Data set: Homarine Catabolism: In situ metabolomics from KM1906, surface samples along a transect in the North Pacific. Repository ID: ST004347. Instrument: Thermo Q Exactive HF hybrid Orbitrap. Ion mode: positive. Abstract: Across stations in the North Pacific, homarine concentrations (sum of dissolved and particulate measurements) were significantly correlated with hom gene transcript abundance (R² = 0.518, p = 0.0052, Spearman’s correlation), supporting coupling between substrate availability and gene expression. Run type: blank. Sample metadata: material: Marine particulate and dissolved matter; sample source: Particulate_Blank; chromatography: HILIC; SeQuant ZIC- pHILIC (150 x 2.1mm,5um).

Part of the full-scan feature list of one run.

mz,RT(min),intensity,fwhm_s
226.053,0.08,1.0e5,13
184.043,0.08,9.3e4,5
215.164,0.08,6.1e4,18
143.107,0.08,5.2e4,9
139.076,0.08,3.0e4,7
103.051,0.09,1.0e5,4
185.128,0.09,9.6e4,4
79.055,0.09,8.2e4,5
227.567,0.11,1.1e5,6
79.022,0.11,8.1e4,14
255.044,0.11,7.7e4,5
123.507,0.11,6.2e4,7
68.050,0.11,6.1e4,19
73.077,0.11,5.8e4,6
159.065,0.12,4.9e4,9
150.027,0.12,4.6e4,20
133.134,0.14,9.1e4,15
136.022,0.14,8.7e4,26
110.061,0.14,5.1e4,12
268.155,0.14,3.7e4,4
112.112,0.14,3.5e4,14
158.094,0.14,3.3e4,5
452.296,0.15,4.2e4,11
368.098,0.15,3.5e4,10
98.061,0.15,3.0e4,24
171.138,0.15,2.6e4,5
73.040,0.15,2.5e4,19
408.146,0.17,1.0e5,8
312.229,0.17,6.1e4,23
117.114,0.17,5.8e4,5
270.148,0.17,4.2e4,8
107.967,0.17,3.9e4,8
151.012,0.17,3.6e4,18
452.172,0.17,3.4e4,10
382.083,0.18,5.9e4,33
381.384,0.18,3.4e4,21
310.061,0.20,3.3e4,28
81.054,0.20,2.7e4,7
196.081,0.21,3.1e4,9
428.276,0.23,3.4e4,57
115.076,0.23,2.7e4,33
120.081,0.23,2.7e4,6
134.097,0.23,2.6e4,18
318.112,0.24,9.2e4,18
388.212,0.24,9.1e4,84
149.014,0.24,8.2e4,39
427.141,0.24,4.8e4,29
91.042,0.24,3.6e4,20
144.081,0.24,2.8e4,16
108.081,0.26,8.4e4,31
95.050,0.26,5.7e4,26
216.095,0.26,4.0e4,11
709.516,0.26,3.6e4,68
370.139,0.26,3.3e4,20
359.139,0.26,2.5e4,15
158.097,0.26,2.4e4,30
101.080,0.28,3.2e4,23
257.070,0.28,2.9e4,45
130.065,0.29,4.7e4,28
358.234,0.29,4.1e4,27
536.166,0.29,3.2e4,64
167.107,0.29,2.4e4,15
122.060,0.31,4.1e4,45
188.128,0.31,3.5e4,18
149.117,0.31,3.4e4,63
170.154,0.31,2.9e4,12
199.054,0.31,2.9e4,50
200.968,0.31,2.4e4,96
243.055,0.33,6.1e4,67
184.038,0.33,4.8e4,50
359.205,0.33,2.6e4,92
342.108,0.34,9.0e4,86
285.201,0.34,8.8e4,87
255.075,0.34,5.8e4,43
236.074,0.34,2.8e4,39
162.985,0.34,2.6e4,95
141.983,0.37,5.6e4,327
110.072,0.37,4.4e4,16
432.388,0.39,4.9e4,66
142.004,0.39,3.1e4,23
186.185,0.39,2.8e4,57
306.181,0.39,2.5e4,22
318.300,0.42,2.6e4,22
227.565,0.42,2.6e4,21
227.201,0.42,2.5e4,11
82.053,0.43,3.0e4,119
210.029,0.43,2.4e4,55
314.148,0.45,3.9e4,38
270.038,0.46,4.1e4,27
383.114,0.46,2.6e4,72
199.049,0.46,2.6e4,65
338.056,0.48,5.8e4,88
400.992,0.48,3.0e4,37
125.082,0.48,2.6e4,98
359.966,0.49,2.9e4,64
94.546,0.51,8.2e4,10
437.346,0.51,3.4e4,95
350.326,0.53,2.6e4,24
316.285,0.53,2.6e4,65
65.027,0.53,2.6e4,38
